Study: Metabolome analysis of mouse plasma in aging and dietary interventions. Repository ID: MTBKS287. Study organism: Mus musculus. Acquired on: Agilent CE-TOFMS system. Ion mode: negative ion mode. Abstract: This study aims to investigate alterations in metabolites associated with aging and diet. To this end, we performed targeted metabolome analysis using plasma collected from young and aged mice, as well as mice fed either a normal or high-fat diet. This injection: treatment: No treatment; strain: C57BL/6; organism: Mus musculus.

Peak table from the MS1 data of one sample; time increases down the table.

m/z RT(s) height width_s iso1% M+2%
118.731 527 1.9e3 7 - -
67.969 528 7.2e3 48 - -
129.000 528 2.0e3 4 - -
61.628 528 1.6e3 4 - -
74.939 530 1.2e4 3 - -
69.963 530 4.1e3 29 - -
123.989 531 4.8e3 4 - -
60.832 531 2.8e3 3 - -
683.010 531 1.9e3 4 - -
118.591 531 1.8e3 5 - -
121.856 531 1.6e3 12 - -
62.196 531 1.4e3 6 - -
134.044 531 2.3e3 43 - -
92.448 531 1.8e3 5 - -
60.121 532 9.4e3 9 - -
59.914 532 8.6e3 7 - -
60.148 532 7.9e3 9 - -
60.185 532 7.2e3 15 - -
118.085 532 2.0e3 3 - -
60.094 533 1.1e4 20 - -
118.300 533 2.2e3 6 - -
118.654 533 2.0e3 3 - -
682.027 533 1.7e3 5 - -
152.064 533 1.6e3 16 - -
120.173 534 8.2e3 15 - -
92.133 534 8.1e3 9 - -
118.623 534 2.0e3 4 - -
61.765 534 1.5e3 7 - -
118.110 535 2.1e3 10 - -
61.884 535 1.5e3 9 - -
92.214 535 3.1e3 6 - -
106.022 535 2.0e3 71 - -
60.900 537 2.9e3 7 - -
94.989 537 2.1e3 7 - -
112.988 537 2.1e3 38 - -
121.959 537 1.5e3 5 - -
110.973 538 6.5e3 9 - -
92.403 538 2.0e3 4 - -
118.971 538 1.9e3 7 - -
208.946 538 1.9e3 5 - -
120.831 538 3.0e3 9 - -
124.956 540 4.4e3 7 - -
121.420 540 2.2e3 7 - -
79.956 540 2.5e3 7 - -
206.927 540 2.2e3 6 - -
60.764 543 3.2e3 5 - -
60.791 543 3.1e3 7 - -
121.586 543 1.8e3 4 - -
121.690 543 1.8e3 5 - -
119.771 544 1.1e4 5 - -
61.236 544 2.5e3 7 - -
118.300 544 2.3e3 6 - -
60.275 545 6.2e3 4 - -
118.388 545 2.3e3 6 - -
123.990 545 1.9e3 7 - -
120.882 546 2.9e3 4 - -
61.564 546 1.8e3 5 - -
152.060 546 1.6e3 21 - -
60.148 548 8.1e3 11 - -
89.021 548 2.3e3 8 - -
118.794 548 1.8e3 5 - -
119.988 548 6.8e3 13 - -
60.700 548 3.6e3 7 - -
61.355 548 2.1e3 11 - -
682.022 548 1.8e3 9 - -
194.986 548 1.7e3 8 - -
60.954 549 2.6e3 4 - -
137.048 549 1.7e3 28 - -
134.048 550 2.1e3 14 - -
61.792 550 1.5e3 7 - -
144.991 550 1.5e3 12 - -
61.090 550 3.5e3 5 - -
58.571 551 3.4e3 4 - -
123.994 551 2.1e3 6 - -
118.016 551 1.8e3 5 - -
60.185 552 7.3e3 25 - -
120.613 552 3.8e3 7 - -
96.974 552 2.2e3 63 - -
62.159 552 1.4e3 5 - -
77.995 552 3.3e3 34 - -
120.441 553 4.7e3 7 - -
60.872 553 2.8e3 4 - -
60.167 554 7.3e3 29 - -
58.785 554 4.5e3 9 - -
62.067 554 1.5e3 4 - -
120.914 554 2.8e3 5 - -
121.375 555 2.1e3 5 - -
119.924 556 7.8e3 5 - -
60.202 556 7.3e3 5 - -
123.990 556 1.9e3 6 - -
77.024 556 1.5e3 11 - -
60.700 556 3.4e3 4 - -
60.840 556 3.0e3 5 - -
137.044 556 1.8e3 13 - -
117.960 556 1.6e3 5 - -
61.108 557 3.8e3 7 - -
60.655 557 3.7e3 6 - -
92.314 557 2.6e3 7 - -
121.445 557 2.0e3 3 - -
194.989 557 1.5e3 23 - -
119.963 558 7.0e3 6 - -
118.072 558 2.1e3 5 - -
60.560 559 4.0e3 4 - -
118.934 559 1.9e3 11 - -
60.745 560 3.2e3 5 - -
120.191 560 8.3e3 7 - -
121.228 560 2.5e3 8 - -
59.914 562 8.4e3 7 - -
194.984 562 1.6e3 8 - -
58.968 562 4.8e3 6 - -
92.482 562 1.8e3 4 - -
58.803 563 4.5e3 10 - -
120.550 563 4.0e3 7 - -
121.176 563 2.6e3 11 - -
118.502 563 2.2e3 8 - -
123.990 563 2.2e3 22 - -
118.129 563 2.1e3 6 - -
60.709 564 3.5e3 5 - -
121.875 564 1.5e3 5 - -
118.781 564 1.8e3 5 - -
118.749 564 1.8e3 4 - -
58.772 565 4.6e3 6 - -
61.090 566 3.4e3 21 - -
118.458 566 2.1e3 5 - -
92.504 566 1.6e3 4 - -
152.064 566 1.5e3 4 - -
118.375 567 2.2e3 7 - -
118.635 567 1.8e3 5 - -
121.843 567 1.5e3 6 - -
59.937 568 8.4e3 5 - -
119.943 568 7.7e3 5 - -
134.044 568 2.6e3 29 - -
89.025 568 1.5e3 21 - -
92.426 569 1.8e3 4 - -
121.586 569 1.8e3 7 - -
92.219 570 3.6e3 9 - -
137.048 570 1.7e3 19 - -
60.338 571 5.3e3 5 - -
121.381 571 2.1e3 9 - -
60.185 572 7.1e3 11 - -
124.035 572 1.5e3 5 - -
121.869 572 1.5e3 5 - -
92.148 572 8.2e3 5 - -
61.145 572 2.6e3 4 - -
61.838 573 1.5e3 10 - -
119.772 574 1.0e4 6 - -
666.025 574 1.5e3 84 - -
62.085 574 1.5e3 5 - -
106.022 574 1.6e3 3 - -
120.716 575 3.3e3 7 - -
60.873 575 2.9e3 5 - -
121.407 575 2.1e3 7 - -
121.901 575 1.5e3 6 - -
59.833 576 1.0e4 7 - -
58.803 576 4.4e3 7 - -
58.687 576 4.4e3 7 - -
118.464 576 2.1e3 7 - -
61.418 577 2.1e3 3 - -
121.542 577 1.9e3 4 - -
60.166 578 7.6e3 9 - -
118.338 578 2.1e3 5 - -
120.485 578 4.4e3 10 - -
118.376 578 2.1e3 3 - -
91.036 578 1.9e3 7 - -
92.133 579 8.0e3 9 - -
58.942 579 4.7e3 7 - -
121.349 579 2.2e3 8 - -
144.996 579 1.5e3 21 - -
58.821 580 4.3e3 7 - -
61.282 580 2.4e3 7 - -
120.173 580 8.1e3 5 - -
121.766 580 1.8e3 7 - -
194.984 580 1.6e3 19 - -
121.253 581 2.4e3 7 - -
118.806 581 1.7e3 9 - -
121.323 582 2.2e3 5 - -
122.113 582 1.4e3 7 - -
118.921 582 2.1e3 7 - -
682.021 582 2.0e3 54 - -
61.834 582 1.5e3 5 - -
58.865 583 4.6e3 7 - -
92.191 584 3.6e3 13 - -
61.610 584 1.7e3 9 - -
152.060 584 1.6e3 31 - -
118.965 584 2.0e3 6 - -
118.756 584 1.9e3 6 - -
194.989 584 1.6e3 21 - -
59.743 585 1.2e4 5 - -
121.279 585 2.4e3 4 - -
61.719 585 1.6e3 4 - -
60.918 586 2.7e3 7 - -
123.994 586 2.2e3 21 - -
59.914 586 8.6e3 6 - -
60.356 586 5.2e3 7 - -
61.090 586 3.4e3 25 - -
60.786 586 3.0e3 6 - -
77.995 586 2.9e3 43 - -
60.185 587 7.2e3 24 - -
61.912 587 1.4e3 8 - -
120.690 588 3.3e3 6 - -
92.516 588 1.5e3 9 - -
124.040 589 1.8e3 7 - -
58.901 590 4.2e3 3 - -
58.812 590 4.4e3 7 - -
124.035 590 1.7e3 6 - -
137.048 591 1.9e3 23 - -
92.370 592 2.2e3 6 - -
89.025 592 1.5e3 23 - -
60.121 593 9.0e3 8 - -
61.241 593 2.5e3 5 - -
144.991 593 1.4e3 11 - -
120.920 594 2.9e3 7 - -
61.500 594 2.0e3 5 - -
103.005 595 7.0e3 3 - -
134.044 596 2.1e3 6 - -
121.522 596 2.0e3 5 - -
121.689 596 1.7e3 8 - -
61.268 597 2.4e3 5 - -
61.436 597 2.0e3 3 - -
118.211 598 2.3e3 8 - -
61.322 598 2.3e3 5 - -
121.985 598 1.5e3 9 - -
58.870 598 4.5e3 7 - -
121.612 598 1.8e3 5 - -
58.942 599 4.8e3 7 - -
61.113 600 3.0e3 5 - -
123.990 600 1.9e3 7 - -
60.736 600 3.5e3 7 - -
61.619 601 1.8e3 9 - -
121.471 602 2.1e3 9 - -
61.528 602 1.9e3 7 - -
60.094 602 1.1e4 13 - -
92.191 602 3.6e3 5 - -
61.327 602 2.2e3 9 - -
119.746 604 1.1e4 9 - -
118.097 604 2.1e3 4 - -
77.021 604 2.1e3 5 - -
60.167 604 7.3e3 39 - -
120.281 604 5.8e3 7 - -
120.773 604 3.4e3 6 - -
61.168 604 2.6e3 15 - -
194.984 604 1.6e3 11 - -
60.121 605 9.7e3 6 - -
60.257 605 6.1e3 3 - -
123.990 605 2.2e3 5 - -
191.020 606 1.0e4 3 - -
91.004 606 4.8e3 184 - -
121.272 606 2.3e3 6 - -
92.459 606 1.8e3 6 - -
124.040 606 1.7e3 11 - -
61.838 606 1.7e3 5 - -
62.094 606 1.5e3 6 - -
58.749 606 4.5e3 3 - -
92.381 606 2.3e3 5 - -
118.584 606 2.0e3 5 - -
121.496 606 1.9e3 5 - -
119.943 607 7.6e3 5 - -
60.537 607 4.0e3 5 - -
106.022 607 2.2e3 33 - -
120.991 608 2.5e3 5 - -
58.910 608 4.2e3 7 - -
89.024 608 1.5e3 30 - -
120.537 609 4.2e3 5 - -
118.268 609 2.2e3 5 - -
682.030 609 1.7e3 7 - -
61.728 609 1.6e3 9 - -
58.937 610 4.8e3 10 - -
121.484 610 2.0e3 9 - -
60.655 610 3.6e3 9 - -
120.243 613 6.1e3 6 - -
118.054 613 2.0e3 5 - -
59.815 614 1.0e4 4 - -
92.147 614 7.5e3 3 - -
61.259 614 2.3e3 5 - -
121.407 614 2.1e3 6 - -
120.875 614 2.8e3 4 - -
118.528 614 2.0e3 5 - -
152.060 614 1.5e3 18 - -
58.942 615 4.9e3 8 - -
165.014 615 4.6e3 4 - -
61.866 615 1.5e3 9 - -
210.010 616 9.9e3 5 - -
119.924 616 7.9e3 8 - -
104.001 616 2.4e3 5 - -
682.021 616 2.3e3 6 - -
118.300 616 2.1e3 6 - -
94.015 617 3.8e3 11 - -
137.044 617 1.7e3 7 - -
60.266 618 6.1e3 3 - -
106.022 618 1.8e3 25 - -
294.982 618 1.6e3 68 - -
192.020 619 7.5e3 3 - -
99.008 620 9.3e3 3 - -
113.025 620 3.3e3 3 - -
120.959 620 2.6e3 7 - -
92.442 620 1.9e3 5 - -
124.036 620 1.5e3 8 - -
194.989 620 1.5e3 20 - -
59.815 621 1.0e4 3 - -
60.709 621 3.3e3 8 - -
121.753 621 1.7e3 5 - -
61.582 621 1.7e3 10 - -
58.754 622 4.4e3 6 - -
92.247 622 3.0e3 9 - -
118.781 622 2.0e3 6 - -
60.148 622 7.8e3 7 - -
92.133 622 7.5e3 4 - -
60.691 622 3.5e3 7 - -
118.928 623 2.0e3 7 - -
120.275 624 6.3e3 8 - -
120.441 624 4.9e3 7 - -
60.795 624 3.2e3 11 - -
134.044 624 2.3e3 22 - -
152.060 624 1.8e3 21 - -
94.991 624 1.5e3 11 - -
120.985 626 2.5e3 5 - -
123.992 626 2.2e3 6 - -
118.959 626 1.8e3 4 - -
144.996 626 1.4e3 18 - -
92.191 627 3.8e3 23 - -
120.831 627 3.0e3 9 - -
118.388 627 2.1e3 7 - -
60.094 628 1.0e4 6 - -
60.474 628 4.4e3 7 - -
124.040 628 1.7e3 7 - -
137.044 628 1.6e3 11 - -
61.254 628 2.4e3 5 - -
62.086 628 1.4e3 7 - -
77.994 630 3.0e3 49 - -
60.904 630 2.7e3 5 - -
118.730 630 1.8e3 5 - -
92.147 630 8.2e3 8 - -
58.723 630 4.6e3 4 - -
61.309 630 2.3e3 6 - -
682.031 630 1.8e3 4 - -
92.571 630 1.5e3 6 - -
58.705 632 4.4e3 4 - -
61.455 632 2.1e3 4 - -
59.806 632 1.0e4 5 - -
122.048 632 2.8e3 5 - -
123.990 632 2.3e3 7 - -
121.689 632 1.6e3 9 - -
58.687 633 4.3e3 5 - -
58.942 634 4.9e3 5 - -
120.959 634 2.7e3 7 - -
92.336 634 2.3e3 6 - -
121.843 634 1.6e3 7 - -
121.356 634 2.2e3 10 - -
119.772 636 1.0e4 5 - -
118.896 636 1.9e3 5 - -
92.147 636 8.4e3 7 - -
92.314 636 2.8e3 10 - -
120.563 637 4.0e3 6 - -
118.173 637 2.3e3 5 - -
59.815 638 1.0e4 5 - -
145.009 638 6.8e3 3 - -
118.123 638 2.1e3 8 - -
94.992 638 1.5e3 5 - -
119.822 639 9.9e3 6 - -
118.933 640 1.9e3 7 - -
89.023 640 1.4e3 6 - -
121.946 640 1.5e3 5 - -
60.918 641 2.6e3 7 - -
118.515 641 2.0e3 11 - -
120.173 642 8.2e3 9 - -
61.291 642 2.2e3 4 - -
61.838 642 1.4e3 4 - -
92.403 642 2.2e3 5 - -
92.449 642 1.8e3 7 - -
60.791 643 3.1e3 5 - -
118.616 643 2.0e3 5 - -
121.837 643 1.6e3 4 - -
73.031 644 1.8e3 28 - -
60.243 644 6.4e3 5 - -
58.883 645 4.3e3 3 - -
60.836 645 2.9e3 4 - -
120.767 646 3.2e3 6 - -
121.144 646 3.0e3 7 - -
59.896 646 8.8e3 8 - -
61.354 647 2.2e3 12 - -
58.594 648 3.7e3 4 - -
96.974 648 1.8e3 35 - -
106.022 648 1.7e3 10 - -
119.848 648 9.5e3 6 - -
58.968 648 4.7e3 6 - -
60.582 649 4.0e3 6 - -
121.914 649 1.4e3 6 - -
94.015 650 4.3e3 44 - -
60.555 650 4.0e3 4 - -
120.844 650 3.0e3 10 - -
61.724 650 1.6e3 5 - -
58.942 650 4.7e3 4 - -
123.990 650 1.9e3 7 - -
77.024 650 1.7e3 9 - -
94.990 650 1.5e3 14 - -
92.133 651 8.3e3 15 - -
120.729 652 3.2e3 4 - -
134.044 653 2.4e3 20 - -
61.519 653 1.9e3 5 - -
59.743 654 1.2e4 5 - -
